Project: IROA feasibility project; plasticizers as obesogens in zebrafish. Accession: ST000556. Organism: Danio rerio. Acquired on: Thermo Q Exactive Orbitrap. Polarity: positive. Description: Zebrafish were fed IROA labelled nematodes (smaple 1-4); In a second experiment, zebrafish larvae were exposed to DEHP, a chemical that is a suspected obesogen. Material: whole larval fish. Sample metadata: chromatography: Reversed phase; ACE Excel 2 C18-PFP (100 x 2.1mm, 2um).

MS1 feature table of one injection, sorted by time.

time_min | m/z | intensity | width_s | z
7.65 | 260.098 | 1.2e5 | 2 | -
7.65 | 164.561 | 1.2e5 | 1 | -
7.65 | 83.536 | 9.4e4 | 10 | -
7.65 | 229.091 | 8.5e4 | 2 | -
7.65 | 253.085 | 6.9e4 | 1 | -
7.65 | 117.057 | 1.6e5 | 2 | -
7.65 | 113.036 | 1.2e5 | 1 | -
7.65 | 235.106 | 1.1e5 | 2 | -
7.65 | 358.205 | 8.9e4 | 1 | -
7.65 | 293.074 | 6.5e4 | 1 | -
7.65 | 412.206 | 4.2e4 | 1 | -
7.65 | 147.099 | 2.2e5 | 2 | -
7.65 | 108.536 | 1.9e5 | 3 | -
7.65 | 197.101 | 1.9e5 | 2 | -
7.65 | 146.091 | 1.8e5 | 2 | -
7.65 | 395.410 | 1.4e5 | 62 | -
7.65 | 453.241 | 1.1e5 | 2 | -
7.65 | 152.098 | 1.1e5 | 1 | -
7.65 | 140.107 | 8.1e4 | 1 | -
7.65 | 461.188 | 8.0e4 | 2 | -
7.65 | 91.542 | 7.5e4 | 1 | -
7.66 | 76.030 | 3.0e5 | 1 | -
7.66 | 227.079 | 2.7e5 | 2 | -
7.66 | 119.071 | 2.6e5 | 2 | -
7.66 | 89.507 | 2.4e5 | 8 | -
7.66 | 430.258 | 2.4e5 | 2 | -
7.66 | 153.053 | 2.1e5 | 2 | -
7.66 | 181.096 | 2.0e5 | 2 | -
7.66 | 163.095 | 2.0e5 | 2 | -
7.66 | 292.067 | 1.9e5 | 2 | -
7.66 | 124.083 | 1.6e5 | 2 | -
7.66 | 422.237 | 1.5e5 | 1 | -
7.66 | 168.121 | 1.4e5 | 1 | -
7.66 | 119.089 | 1.3e5 | 3 | -
7.66 | 469.206 | 1.0e5 | 2 | -
7.66 | 420.224 | 1.0e5 | 1 | -
7.66 | 445.222 | 9.8e4 | 2 | -
7.66 | 144.048 | 9.7e4 | 1 | -
7.66 | 252.078 | 8.5e4 | 2 | -
7.66 | 173.079 | 8.3e4 | 2 | -
7.66 | 79.520 | 7.8e4 | 7 | -
7.66 | 216.441 | 6.4e4 | 1 | -
7.66 | 96.061 | 4.5e4 | 2 | -
7.66 | 153.106 | 2.6e5 | 2 | -
7.66 | 148.057 | 2.6e5 | 2 | -
7.66 | 232.130 | 2.2e5 | 2 | -
7.66 | 200.104 | 1.9e5 | 2 | -
7.66 | 227.129 | 1.7e5 | 2 | -
7.66 | 126.990 | 1.3e5 | 2 | -
7.66 | 268.127 | 1.3e5 | 2 | -
7.66 | 248.123 | 1.2e5 | 2 | -
7.66 | 224.111 | 1.2e5 | 2 | -
7.66 | 154.087 | 9.5e4 | 1 | -
7.66 | 211.117 | 8.9e4 | 2 | -
7.66 | 363.163 | 7.3e4 | 1 | -
7.66 | 300.086 | 3.1e5 | 3 | -
7.66 | 168.571 | 2.4e5 | 2 | -
7.66 | 101.527 | 2.2e5 | 5 | -
7.66 | 82.022 | 1.3e5 | 1 | -
7.66 | 138.091 | 1.0e5 | 2 | -
7.66 | 183.140 | 7.7e4 | 2 | -
7.66 | 130.065 | 4.0e4 | 2 | -
7.67 | 193.143 | 9.1e4 | 4 | -
7.67 | 111.541 | 3.1e5 | 3 | -
7.67 | 236.110 | 7.7e4 | 2 | -
7.67 | 77.999 | 5.9e4 | 34 | -
7.67 | 111.522 | 5.9e4 | 14 | -
7.67 | 168.093 | 5.7e4 | 2 | -
7.67 | 120.044 | 4.8e4 | 3 | -
7.67 | 84.057 | 4.7e4 | 3 | -
7.67 | 106.029 | 4.4e4 | 1 | -
7.67 | 81.014 | 9.0e4 | 2 | -
7.67 | 100.529 | 6.9e4 | 5 | -
7.67 | 194.175 | 6.7e4 | 2 | -
7.67 | 97.028 | 5.9e4 | 2 | -
7.67 | 108.517 | 5.4e4 | 2 | -
7.67 | 88.521 | 4.9e4 | 1 | -
7.68 | 150.121 | 4.0e4 | 2 | -
7.68 | 244.129 | 1.5e5 | 2 | -
7.68 | 299.146 | 4.4e4 | 1 | -
7.69 | 257.147 | 6.2e4 | 1 | -
7.69 | 172.102 | 4.0e4 | 3 | -
7.69 | 156.042 | 2.9e5 | 49 | -
7.69 | 190.993 | 5.6e4 | 50 | -
7.69 | 144.992 | 6.6e4 | 51 | -
7.69 | 70.514 | 4.8e4 | 4 | -
7.70 | 99.014 | 9.4e4 | 8 | -
7.70 | 281.135 | 9.2e4 | 2 | -
7.70 | 83.037 | 6.9e4 | 8 | -
7.70 | 90.503 | 8.9e4 | 8 | -
7.70 | 177.957 | 4.8e4 | 28 | -
7.71 | 124.076 | 2.3e5 | 2 | 1
7.71 | 264.142 | 1.1e5 | 2 | 1
7.71 | 393.207 | 9.1e4 | 2 | 1
7.71 | 371.226 | 8.9e4 | 2 | 1
7.71 | 139.111 | 7.3e4 | 2 | -
7.71 | 195.968 | 4.5e4 | 26 | -
7.71 | 197.115 | 4.1e4 | 2 | -
7.72 | 272.159 | 1.2e5 | 2 | -
7.72 | 215.125 | 1.0e5 | 3 | -
7.73 | 98.984 | 2.0e5 | 140 | -
7.73 | 329.156 | 9.7e4 | 3 | 1
7.73 | 70.514 | 4.2e4 | 3 | -
7.73 | 89.507 | 1.8e5 | 2 | -
7.73 | 90.549 | 7.4e4 | 4 | -
7.74 | 146.154 | 4.6e4 | 2 | -
7.75 | 111.117 | 1.4e5 | 2 | 1
7.75 | 281.135 | 6.9e4 | 2 | 1
7.75 | 239.088 | 4.1e4 | 2 | -
7.75 | 82.022 | 1.5e5 | 11 | -
7.75 | 173.030 | 6.1e4 | 50 | -
7.75 | 102.007 | 5.5e4 | 4 | -
7.76 | 127.075 | 8.4e4 | 3 | -
7.76 | 157.086 | 5.9e4 | 3 | -
7.76 | 295.128 | 5.5e4 | 2 | -
7.77 | 90.549 | 9.2e4 | 11 | -
7.77 | 145.086 | 7.4e4 | 3 | -
7.77 | 179.068 | 4.7e4 | 2 | -
7.77 | 119.001 | 6.0e4 | 27 | -
7.78 | 243.182 | 1.4e5 | 5 | 2
7.79 | 74.060 | 1.5e5 | 51 | -
7.79 | 253.140 | 7.6e4 | 2 | 1
7.79 | 73.532 | 5.9e4 | 13 | -
7.82 | 250.126 | 2.6e5 | 2 | 1
7.82 | 74.060 | 1.5e5 | 3 | -
7.82 | 83.037 | 6.0e4 | 3 | -
7.82 | 232.116 | 4.9e4 | 2 | -
7.82 | 204.138 | 3.9e4 | 3 | -
7.82 | 240.133 | 9.7e4 | 2 | -
7.82 | 257.140 | 5.3e4 | 2 | -
7.82 | 102.062 | 4.5e4 | 5 | -
7.83 | 402.231 | 5.4e4 | 2 | -
7.83 | 224.127 | 3.9e4 | 4 | -
7.83 | 89.507 | 2.0e5 | 8 | -
7.84 | 127.075 | 9.9e4 | 3 | -
7.84 | 193.083 | 4.0e4 | 3 | -
7.85 | 153.091 | 4.9e4 | 4 | -
7.85 | 125.059 | 8.1e4 | 6 | -
7.85 | 97.534 | 4.6e4 | 26 | -
7.86 | 129.536 | 5.2e4 | 2 | -
7.86 | 70.514 | 4.3e4 | 7 | -
7.86 | 114.073 | 1.7e5 | 74 | -
7.86 | 143.070 | 9.3e4 | 2 | -
7.86 | 141.044 | 7.9e4 | 2 | -
7.86 | 83.037 | 6.8e4 | 7 | -
7.86 | 437.237 | 6.2e4 | 2 | 1
7.87 | 267.120 | 2.9e5 | 2 | 1
7.87 | 432.280 | 2.6e5 | 2 | 1
7.87 | 227.128 | 1.2e5 | 2 | -
7.87 | 297.129 | 7.5e4 | 3 | 1
7.87 | 415.252 | 5.5e4 | 2 | -
7.87 | 155.154 | 1.8e5 | 4 | 1
7.87 | 99.014 | 9.4e4 | 15 | -
7.87 | 283.093 | 4.2e4 | 2 | -
7.87 | 142.544 | 3.9e4 | 2 | -
7.88 | 204.122 | 2.1e5 | 2 | 1
7.88 | 232.154 | 9.7e4 | 3 | 1
7.88 | 187.097 | 6.3e4 | 2 | -
7.88 | 225.052 | 5.3e4 | 2 | -
7.89 | 208.133 | 4.1e4 | 3 | -
7.90 | 100.029 | 1.8e5 | 260 | -
7.90 | 341.158 | 8.7e4 | 2 | 1
7.90 | 218.984 | 5.9e4 | 50 | -
7.90 | 201.124 | 4.7e4 | 2 | -
7.90 | 157.055 | 4.3e4 | 2 | -
7.90 | 108.518 | 4.1e4 | 3 | -
7.90 | 159.557 | 1.8e5 | 2 | 2
7.90 | 281.135 | 1.0e5 | 2 | 1
7.90 | 183.101 | 7.8e4 | 6 | 1
7.90 | 323.085 | 6.2e4 | 2 | -
7.90 | 171.065 | 5.6e4 | 2 | -
7.90 | 100.529 | 5.5e4 | 5 | -
7.90 | 258.106 | 3.9e4 | 1 | -
7.90 | 197.100 | 1.4e5 | 2 | -
7.90 | 108.536 | 5.6e4 | 3 | -
7.91 | 309.130 | 7.7e4 | 2 | -
7.91 | 223.093 | 6.0e4 | 4 | -
7.91 | 74.060 | 1.7e5 | 5 | -
7.91 | 239.125 | 7.4e4 | 2 | -
7.91 | 195.088 | 3.9e4 | 2 | -
7.91 | 255.943 | 3.9e4 | 27 | -
7.92 | 89.507 | 1.8e5 | 3 | -
7.92 | 70.514 | 4.0e4 | 2 | -
7.93 | 90.504 | 8.8e4 | 11 | -
7.94 | 102.007 | 5.9e4 | 5 | -
7.94 | 220.116 | 2.4e5 | 2 | 1
7.94 | 194.044 | 5.9e4 | 2 | -
7.94 | 227.130 | 5.3e4 | 2 | -
7.94 | 155.070 | 4.3e4 | 2 | -
7.95 | 173.081 | 8.2e4 | 2 | 1
7.96 | 220.153 | 3.8e4 | 2 | -
7.96 | 127.075 | 7.3e4 | 4 | -
7.96 | 90.507 | 6.6e4 | 13 | -
7.96 | 225.109 | 6.4e4 | 2 | -
7.97 | 90.549 | 9.0e4 | 13 | -
7.97 | 90.507 | 7.4e4 | 5 | -
7.97 | 309.130 | 6.6e4 | 2 | 1
7.98 | 267.120 | 2.4e5 | 2 | 1
7.98 | 245.137 | 4.6e4 | 2 | -
7.99 | 211.094 | 7.5e4 | 2 | -
7.99 | 337.088 | 6.1e4 | 3 | -
8.00 | 73.532 | 6.4e4 | 7 | -
8.00 | 476.306 | 1.5e5 | 2 | 1
8.00 | 251.088 | 5.0e4 | 2 | -
8.01 | 83.037 | 5.7e4 | 1 | -
8.01 | 70.514 | 3.9e4 | 3 | -
8.01 | 90.521 | 8.7e4 | 3 | -
8.02 | 225.073 | 4.5e4 | 3 | -
8.02 | 70.514 | 4.7e4 | 12 | -
8.03 | 267.120 | 2.5e5 | 2 | 1
8.03 | 227.128 | 1.6e5 | 2 | 1
8.03 | 271.115 | 9.4e4 | 3 | 1
8.03 | 83.536 | 8.8e4 | 6 | -
8.03 | 149.023 | 3.1e5 | 3 | 1
8.03 | 177.100 | 2.2e5 | 2 | 1
8.03 | 115.075 | 1.1e5 | 3 | -
8.03 | 200.175 | 8.7e4 | 2 | 1
8.03 | 128.107 | 8.0e4 | 3 | -
8.03 | 262.165 | 5.2e4 | 2 | -
8.03 | 283.093 | 4.9e4 | 2 | -
8.03 | 86.060 | 4.2e4 | 4 | -
8.04 | 167.033 | 1.0e5 | 3 | -
8.04 | 144.021 | 7.9e4 | 3 | -
8.04 | 83.037 | 5.4e4 | 3 | -
8.04 | 220.154 | 4.4e4 | 2 | -
8.05 | 229.146 | 1.5e5 | 2 | 1
8.05 | 99.044 | 1.1e5 | 3 | -
8.05 | 157.085 | 9.9e4 | 3 | 1
8.05 | 96.526 | 5.4e4 | 12 | -
8.05 | 212.119 | 4.1e4 | 2 | -
8.05 | 239.088 | 1.1e5 | 2 | 1
8.06 | 182.107 | 7.9e4 | 4 | 2
8.06 | 170.160 | 4.5e4 | 2 | -
8.07 | 131.533 | 4.1e4 | 2 | -
8.07 | 83.517 | 7.1e4 | 27 | -
8.07 | 185.080 | 5.7e4 | 3 | -
8.08 | 73.532 | 5.5e4 | 8 | -
8.08 | 82.022 | 1.6e5 | 17 | -
8.09 | 166.117 | 1.1e5 | 2 | -
8.09 | 253.140 | 8.9e4 | 2 | -
8.09 | 309.130 | 8.6e4 | 3 | 1
8.10 | 89.507 | 2.0e5 | 11 | -
8.10 | 160.097 | 5.5e4 | 2 | -
8.10 | 143.562 | 5.3e4 | 2 | -
8.10 | 119.108 | 4.1e4 | 2 | -
8.10 | 271.115 | 1.7e5 | 2 | 1
8.10 | 90.506 | 7.8e4 | 5 | -
8.10 | 146.151 | 3.9e4 | 21 | -
8.10 | 269.135 | 1.5e5 | 3 | 1
8.10 | 287.089 | 5.3e4 | 2 | -
8.11 | 253.104 | 6.8e4 | 2 | -
8.11 | 520.332 | 9.9e4 | 2 | 1
8.11 | 173.081 | 8.7e4 | 2 | -
8.11 | 109.101 | 6.2e4 | 6 | -
8.11 | 76.029 | 4.2e4 | 1 | -
8.12 | 90.507 | 6.3e4 | 4 | -
8.12 | 75.029 | 5.0e4 | 1 | -
8.12 | 199.987 | 2.9e5 | 211 | -
8.12 | 76.030 | 1.4e5 | 1 | -
8.12 | 274.139 | 6.0e4 | 3 | -
8.12 | 345.130 | 5.8e4 | 3 | 1
8.12 | 170.561 | 5.2e4 | 2 | -
8.12 | 79.520 | 4.8e4 | 13 | -
8.12 | 304.067 | 3.9e4 | 2 | -
8.12 | 111.541 | 2.5e5 | 3 | -
8.12 | 83.536 | 8.6e4 | 35 | -
8.12 | 163.062 | 8.1e4 | 2 | -
8.12 | 147.100 | 6.3e4 | 2 | -
8.12 | 141.071 | 6.0e4 | 3 | -
8.13 | 176.126 | 1.3e5 | 2 | -
8.13 | 281.135 | 1.3e5 | 2 | 1
8.13 | 174.570 | 1.3e5 | 2 | -
8.13 | 108.536 | 1.1e5 | 2 | -
8.13 | 171.089 | 9.8e4 | 2 | -
8.13 | 172.106 | 9.3e4 | 2 | -
8.13 | 183.575 | 7.7e4 | 2 | -
8.13 | 166.086 | 5.6e4 | 2 | -
8.13 | 152.102 | 4.8e4 | 2 | -
8.13 | 99.557 | 4.4e4 | 3 | -
8.13 | 179.110 | 3.2e5 | 2 | -
8.13 | 183.141 | 2.7e5 | 2 | -
8.13 | 174.110 | 2.2e5 | 2 | -
8.13 | 152.108 | 1.9e5 | 2 | -
8.13 | 76.030 | 1.8e5 | 1 | -
8.13 | 230.138 | 1.7e5 | 2 | -
8.13 | 226.127 | 1.4e5 | 2 | -
8.13 | 144.081 | 1.2e5 | 2 | -
8.13 | 297.129 | 1.1e5 | 4 | -
8.13 | 99.014 | 9.1e4 | 43 | -
8.13 | 75.030 | 7.9e4 | 2 | -
8.13 | 127.112 | 7.1e4 | 7 | -
8.13 | 229.129 | 6.5e4 | 1 | -
8.13 | 312.085 | 6.2e4 | 2 | -
8.13 | 100.529 | 6.2e4 | 3 | -
8.13 | 341.157 | 4.9e4 | 6 | -
8.13 | 180.122 | 4.0e4 | 2 | -
8.13 | 145.085 | 4.0e4 | 2 | -
8.14 | 113.036 | 7.1e4 | 3 | -
8.14 | 83.517 | 5.5e4 | 2 | -
8.14 | 100.533 | 4.4e4 | 3 | -
8.14 | 147.031 | 4.5e4 | 185 | -
8.14 | 99.505 | 4.1e4 | 4 | -
8.14 | 108.518 | 4.1e4 | 3 | -
8.14 | 90.506 | 6.2e4 | 2 | -
8.14 | 269.171 | 4.9e4 | 2 | -
8.14 | 190.122 | 4.8e4 | 2 | -
8.14 | 79.520 | 4.7e4 | 23 | -
8.15 | 172.096 | 4.7e4 | 3 | -
8.15 | 234.133 | 4.6e4 | 2 | -
8.15 | 199.095 | 4.0e4 | 5 | -
8.15 | 102.509 | 3.9e4 | 3 | -
8.16 | 89.507 | 1.8e5 | 4 | -
8.16 | 330.204 | 8.3e4 | 3 | 1
8.16 | 246.169 | 4.0e4 | 2 | -
8.16 | 90.507 | 5.5e4 | 3 | -
8.17 | 169.086 | 2.5e5 | 5 | 1
8.17 | 191.068 | 7.1e4 | 3 | -
8.17 | 83.517 | 6.3e4 | 9 | -
8.18 | 309.130 | 7.7e4 | 3 | 1
8.18 | 102.006 | 7.0e4 | 13 | -
8.19 | 256.129 | 2.2e5 | 2 | -
8.19 | 166.086 | 1.0e5 | 2 | 1
8.19 | 248.111 | 9.6e4 | 2 | 1
8.19 | 274.140 | 5.9e4 | 2 | -
8.20 | 98.014 | 8.5e4 | 140 | -
8.20 | 90.549 | 8.4e4 | 3 | -
8.21 | 267.120 | 2.6e5 | 2 | 1
8.21 | 262.165 | 5.1e4 | 2 | -
8.21 | 283.094 | 5.0e4 | 2 | -
8.21 | 245.137 | 5.0e4 | 2 | -
8.21 | 82.022 | 1.6e5 | 10 | -
8.21 | 90.507 | 5.9e4 | 3 | -
8.22 | 89.507 | 1.9e5 | 2 | -
8.22 | 564.361 | 6.5e4 | 2 | 1
8.22 | 96.526 | 5.4e4 | 22 | -
8.22 | 201.112 | 5.1e4 | 2 | -
8.22 | 223.093 | 5.0e4 | 2 | -
8.23 | 278.159 | 5.4e4 | 2 | -
8.23 | 329.156 | 1.3e5 | 3 | 1
8.24 | 182.160 | 6.3e4 | 2 | -
8.24 | 341.157 | 5.0e4 | 2 | -
8.24 | 269.135 | 2.1e5 | 2 | 1
8.25 | 170.118 | 1.7e5 | 2 | 1
8.25 | 188.128 | 1.4e5 | 2 | 1
8.25 | 210.110 | 5.0e4 | 2 | -
8.25 | 73.532 | 6.7e4 | 10 | -
8.25 | 129.091 | 5.1e4 | 8 | -
8.25 | 253.104 | 4.7e4 | 6 | -
8.26 | 178.117 | 1.6e5 | 2 | -
8.26 | 172.096 | 8.2e4 | 3 | -
8.26 | 234.132 | 5.6e4 | 2 | -
8.27 | 242.149 | 1.4e5 | 2 | -
8.27 | 90.503 | 9.2e4 | 12 | -
8.27 | 83.037 | 6.5e4 | 14 | -
8.27 | 283.115 | 1.8e5 | 2 | -
8.27 | 313.162 | 1.2e5 | 2 | 1
8.27 | 299.089 | 8.2e4 | 2 | -
8.28 | 89.507 | 1.9e5 | 4 | -
8.28 | 295.114 | 1.1e5 | 2 | 1
8.28 | 265.104 | 1.4e5 | 2 | 1
8.28 | 168.065 | 1.2e5 | 3 | 1
8.29 | 227.128 | 4.7e4 | 2 | -
8.30 | 297.129 | 5.7e4 | 2 | -
8.30 | 77.999 | 5.1e4 | 94 | -
8.30 | 202.144 | 1.2e5 | 2 | -
8.31 | 271.151 | 4.3e4 | 2 | -
8.31 | 353.155 | 3.8e4 | 2 | -
8.32 | 73.532 | 6.4e4 | 10 | -
8.32 | 281.100 | 5.8e4 | 2 | -
8.33 | 111.522 | 6.6e4 | 36 | -
8.33 | 231.153 | 9.5e4 | 2 | -
8.33 | 230.150 | 5.3e4 | 2 | -
8.34 | 82.022 | 1.7e5 | 4 | -
8.35 | 90.505 | 9.1e4 | 6 | -
8.35 | 231.123 | 5.5e4 | 2 | -
8.35 | 192.102 | 1.7e5 | 2 | 1
8.35 | 287.088 | 9.8e4 | 2 | 1
8.35 | 90.550 | 8.5e4 | 5 | -
8.35 | 102.062 | 6.7e4 | 3 | -
8.36 | 236.110 | 1.2e5 | 2 | -
8.36 | 213.111 | 5.8e4 | 4 | -
8.36 | 244.128 | 2.3e5 | 2 | -
8.36 | 89.507 | 1.9e5 | 5 | -
8.36 | 313.162 | 1.2e5 | 2 | 1
8.36 | 184.106 | 4.4e4 | 2 | -
8.36 | 283.151 | 9.4e4 | 2 | 1
8.36 | 102.008 | 7.0e4 | 6 | -
8.37 | 137.132 | 1.5e5 | 4 | 1
8.37 | 269.135 | 1.2e5 | 4 | 1
8.38 | 309.130 | 1.0e5 | 2 | 1
8.38 | 70.514 | 4.8e4 | 11 | -
8.38 | 90.548 | 9.3e4 | 9 | -
8.38 | 102.061 | 7.5e4 | 12 | -
8.39 | 209.115 | 1.5e5 | 4 | -
8.39 | 169.122 | 6.4e4 | 5 | -
8.39 | 311.146 | 4.7e4 | 6 | -
8.40 | 283.115 | 1.2e5 | 2 | 1
8.40 | 265.104 | 9.2e4 | 6 | 1
8.40 | 278.159 | 6.6e4 | 2 | -
8.40 | 151.112 | 6.2e4 | 4 | -
